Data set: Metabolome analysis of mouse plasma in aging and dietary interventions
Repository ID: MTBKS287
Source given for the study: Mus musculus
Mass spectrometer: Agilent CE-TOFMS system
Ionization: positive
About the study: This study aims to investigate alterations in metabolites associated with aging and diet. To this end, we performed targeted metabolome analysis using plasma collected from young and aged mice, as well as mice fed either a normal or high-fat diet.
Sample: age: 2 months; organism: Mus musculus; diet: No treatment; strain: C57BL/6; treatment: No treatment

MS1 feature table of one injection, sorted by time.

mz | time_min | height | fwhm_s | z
744.850 | 7.94 | 2.4e3 | 5 | -
311.254 | 7.95 | 1.0e4 | 37 | 1
413.323 | 7.95 | 5.5e3 | 126 | -
91.982 | 7.95 | 3.4e3 | 21 | -
621.881 | 7.95 | 2.3e3 | 14 | -
608.875 | 7.97 | 6.5e3 | 19 | -
676.867 | 7.97 | 3.7e3 | 19 | -
64.980 | 7.97 | 2.9e3 | 11 | -
310.237 | 7.99 | 5.8e3 | 33 | -
223.099 | 7.99 | 3.7e3 | 44 | -
82.025 | 8.00 | 4.1e3 | 4 | -
472.905 | 8.00 | 3.4e3 | 21 | -
65.846 | 8.01 | 6.1e3 | 4 | -
267.229 | 8.01 | 5.8e3 | 27 | -
385.292 | 8.02 | 3.1e3 | 13 | -
443.334 | 8.03 | 6.3e3 | 382 | -
82.028 | 8.03 | 3.7e3 | 19 | -
325.272 | 8.04 | 7.0e3 | 41 | -
457.352 | 8.04 | 4.0e3 | 439 | -
487.359 | 8.05 | 4.5e3 | 21 | -
429.319 | 8.05 | 2.7e3 | 123 | -
93.054 | 8.07 | 3.5e3 | 10 | -
336.931 | 8.07 | 3.1e3 | 25 | -
129.039 | 8.07 | 2.4e3 | 5 | -
425.219 | 8.08 | 1.2e4 | 75 | -
385.298 | 8.08 | 3.2e3 | 16 | -
66.677 | 8.11 | 3.1e3 | 5 | -
65.696 | 8.13 | 1.0e4 | 3 | -
426.219 | 8.13 | 3.1e3 | 41 | -
531.384 | 8.13 | 2.6e3 | 5 | -
355.281 | 8.14 | 9.1e3 | 51 | -
225.074 | 8.17 | 2.9e3 | 32 | -
281.248 | 8.18 | 4.0e3 | 36 | -
67.016 | 8.18 | 2.4e3 | 16 | -
245.189 | 8.21 | 2.6e3 | 37 | -
93.057 | 8.23 | 3.6e3 | 18 | -
200.955 | 8.23 | 3.1e3 | 29 | -
117.017 | 8.32 | 4.2e3 | 31 | -
68.022 | 8.32 | 3.7e3 | 10 | -
164.992 | 8.32 | 3.0e3 | 11 | -
253.215 | 8.33 | 4.0e3 | 39 | -
385.291 | 8.33 | 3.0e3 | 4 | -
164.997 | 8.34 | 3.2e3 | 11 | -
385.297 | 8.34 | 3.0e3 | 11 | -
69.056 | 8.35 | 8.4e3 | 472 | -
65.939 | 8.35 | 8.2e3 | 5 | -
55.101 | 8.35 | 4.0e3 | 5 | -
67.399 | 8.41 | 2.2e3 | 4 | -
83.150 | 8.41 | 2.2e3 | 23 | -
531.391 | 8.42 | 2.3e3 | 8 | -
66.230 | 8.44 | 7.1e3 | 10 | -
67.276 | 8.45 | 2.5e3 | 5 | -
73.063 | 8.47 | 7.6e3 | 1094 | -
91.040 | 8.47 | 4.7e3 | 322 | -
66.827 | 8.47 | 3.3e3 | 5 | -
93.053 | 8.48 | 4.3e3 | 18 | -
66.907 | 8.50 | 3.4e3 | 5 | -
116.986 | 8.51 | 5.7e3 | 28 | -
403.235 | 8.51 | 4.3e3 | 17 | -
219.054 | 8.51 | 3.7e3 | 23 | -
97.171 | 8.51 | 3.6e3 | 21 | -
165.008 | 8.51 | 2.7e3 | 3 | -
97.203 | 8.52 | 2.2e3 | 12 | -
66.582 | 8.53 | 4.5e3 | 6 | -
135.029 | 8.53 | 4.5e3 | 11 | -
162.991 | 8.53 | 4.4e3 | 7 | -
267.228 | 8.53 | 2.9e3 | 20 | -
66.521 | 8.55 | 5.0e3 | 5 | -
66.964 | 8.57 | 2.9e3 | 6 | -
531.392 | 8.57 | 2.2e3 | 65 | -
66.183 | 8.59 | 1.1e4 | 6 | -
147.041 | 8.59 | 7.7e3 | 13 | -
64.973 | 8.59 | 2.6e3 | 6 | -
51.106 | 8.59 | 2.3e3 | 68 | -
203.078 | 8.62 | 1.1e4 | 4 | 1
119.020 | 8.62 | 7.2e3 | 4 | -
104.005 | 8.62 | 3.5e3 | 4 | -
197.002 | 8.62 | 2.7e3 | 5 | -
76.045 | 8.62 | 2.6e3 | 4 | -
385.298 | 8.62 | 2.4e3 | 18 | -
102.011 | 8.62 | 2.4e3 | 5 | -
68.017 | 8.63 | 3.7e3 | 7 | -
67.228 | 8.63 | 2.8e3 | 5 | -
152.125 | 8.63 | 2.5e3 | 6 | -
66.804 | 8.64 | 3.5e3 | 7 | -
66.160 | 8.65 | 1.3e4 | 9 | -
65.860 | 8.65 | 1.1e4 | 5 | -
67.342 | 8.65 | 2.5e3 | 9 | -
413.330 | 8.67 | 3.2e3 | 7 | -
311.260 | 8.68 | 4.7e3 | 9 | -
66.536 | 8.68 | 4.7e3 | 5 | -
66.756 | 8.68 | 3.8e3 | 5 | -
67.026 | 8.68 | 3.2e3 | 7 | -
87.009 | 8.68 | 2.4e3 | 9 | -
93.050 | 8.73 | 4.2e3 | 15 | -
267.234 | 8.73 | 2.6e3 | 20 | -
67.455 | 8.73 | 2.2e3 | 12 | -
67.512 | 8.75 | 2.3e3 | 8 | -
162.995 | 8.77 | 3.2e3 | 5 | -
297.245 | 8.77 | 2.9e3 | 13 | -
66.964 | 8.78 | 3.1e3 | 5 | -
117.011 | 8.78 | 3.0e3 | 13 | -
67.266 | 8.78 | 2.7e3 | 7 | -
125.039 | 8.78 | 2.3e3 | 36 | -
68.022 | 8.79 | 4.0e3 | 9 | -
66.024 | 8.80 | 8.7e3 | 21 | -
385.291 | 8.80 | 2.9e3 | 7 | -
83.149 | 8.81 | 2.3e3 | 5 | -
66.615 | 8.82 | 4.2e3 | 5 | -
66.253 | 8.83 | 7.3e3 | 8 | -
107.069 | 8.83 | 3.5e3 | 8 | -
67.219 | 8.83 | 2.9e3 | 11 | -
67.285 | 8.83 | 2.6e3 | 6 | -
251.080 | 8.85 | 2.3e3 | 21 | -
65.968 | 8.87 | 9.0e3 | 7 | -
297.238 | 8.87 | 2.7e3 | 17 | 1
355.281 | 8.88 | 6.6e3 | 35 | -
66.568 | 8.88 | 4.6e3 | 7 | -
93.053 | 8.88 | 4.4e3 | 13 | -
67.243 | 8.88 | 2.9e3 | 3 | -
97.202 | 8.89 | 2.2e3 | 9 | -
66.785 | 8.90 | 3.7e3 | 9 | -
182.038 | 8.90 | 2.5e3 | 13 | -
116.996 | 8.91 | 5.9e3 | 5 | -
219.054 | 8.91 | 4.9e3 | 117 | -
162.990 | 8.91 | 4.7e3 | 27 | -
68.023 | 8.91 | 3.8e3 | 7 | -
101.009 | 8.91 | 3.5e3 | 20 | -
84.962 | 8.91 | 3.1e3 | 25 | -
67.200 | 8.91 | 2.8e3 | 5 | -
66.160 | 8.92 | 1.3e4 | 5 | -
65.996 | 8.92 | 8.5e3 | 5 | -
64.984 | 8.92 | 2.8e3 | 5 | -
201.117 | 8.93 | 2.3e3 | 28 | -
65.925 | 8.94 | 9.6e3 | 3 | -
107.072 | 8.95 | 3.4e3 | 19 | -
66.253 | 8.97 | 7.4e3 | 7 | -
66.380 | 8.97 | 6.0e3 | 5 | -
66.851 | 8.97 | 3.5e3 | 8 | -
64.979 | 8.98 | 2.5e3 | 5 | -
117.010 | 8.98 | 2.5e3 | 6 | -
66.437 | 8.99 | 5.4e3 | 6 | -
385.290 | 8.99 | 2.7e3 | 12 | -
66.362 | 9.00 | 6.1e3 | 5 | -
66.531 | 9.03 | 4.7e3 | 5 | -
93.050 | 9.04 | 4.1e3 | 9 | -
101.013 | 9.04 | 2.6e3 | 7 | -
65.958 | 9.05 | 9.7e3 | 4 | -
487.366 | 9.07 | 2.8e3 | 7 | -
68.021 | 9.08 | 4.0e3 | 9 | -
84.962 | 9.08 | 3.2e3 | 58 | -
165.007 | 9.08 | 2.7e3 | 9 | -
116.986 | 9.09 | 4.2e3 | 13 | -
251.074 | 9.10 | 2.3e3 | 7 | -
66.277 | 9.11 | 7.3e3 | 7 | -
107.069 | 9.12 | 3.7e3 | 9 | -
64.928 | 9.13 | 2.2e3 | 6 | -
311.260 | 9.15 | 4.6e3 | 14 | -
66.597 | 9.15 | 4.5e3 | 9 | -
68.072 | 9.15 | 2.7e3 | 6 | -
84.959 | 9.18 | 2.2e3 | 7 | -
129.033 | 9.21 | 1.3e4 | 9 | -
97.171 | 9.21 | 5.2e3 | 161 | -
65.818 | 9.22 | 1.2e4 | 14 | -
66.818 | 9.23 | 3.9e3 | 7 | -
66.775 | 9.23 | 3.8e3 | 3 | -
385.291 | 9.24 | 2.3e3 | 4 | -
311.254 | 9.27 | 4.8e3 | 5 | -
162.990 | 9.27 | 3.7e3 | 11 | -
182.032 | 9.27 | 2.8e3 | 11 | -
116.996 | 9.29 | 4.9e3 | 6 | -
66.634 | 9.29 | 4.3e3 | 7 | -
297.245 | 9.30 | 2.6e3 | 33 | -
68.019 | 9.31 | 4.3e3 | 9 | -
125.039 | 9.31 | 2.7e3 | 93 | -
67.180 | 9.33 | 4.1e3 | 5 | -
64.019 | 9.33 | 2.3e3 | 4 | -
66.662 | 9.34 | 4.4e3 | 5 | -
66.460 | 9.37 | 5.6e3 | 5 | -
64.928 | 9.37 | 2.4e3 | 5 | -
107.072 | 9.39 | 3.1e3 | 11 | -
67.238 | 9.39 | 2.7e3 | 5 | -
487.365 | 9.40 | 3.2e3 | 11 | -
87.081 | 9.40 | 2.4e3 | 11 | -
83.149 | 9.41 | 2.4e3 | 12 | -
66.160 | 9.42 | 1.3e4 | 5 | -
355.287 | 9.42 | 5.6e3 | 4 | -
67.323 | 9.42 | 2.5e3 | 6 | -
66.230 | 9.43 | 8.9e3 | 5 | -
116.986 | 9.44 | 4.1e3 | 7 | -
487.358 | 9.44 | 3.0e3 | 23 | -
251.073 | 9.44 | 2.3e3 | 29 | -
93.051 | 9.45 | 4.7e3 | 36 | -
117.010 | 9.45 | 2.5e3 | 5 | -
129.033 | 9.48 | 1.3e4 | 19 | -
107.072 | 9.49 | 3.1e3 | 11 | -
100.076 | 9.49 | 2.5e3 | 87 | -
64.020 | 9.50 | 2.6e3 | 21 | -
64.914 | 9.50 | 2.3e3 | 7 | -
66.719 | 9.52 | 4.0e3 | 7 | -
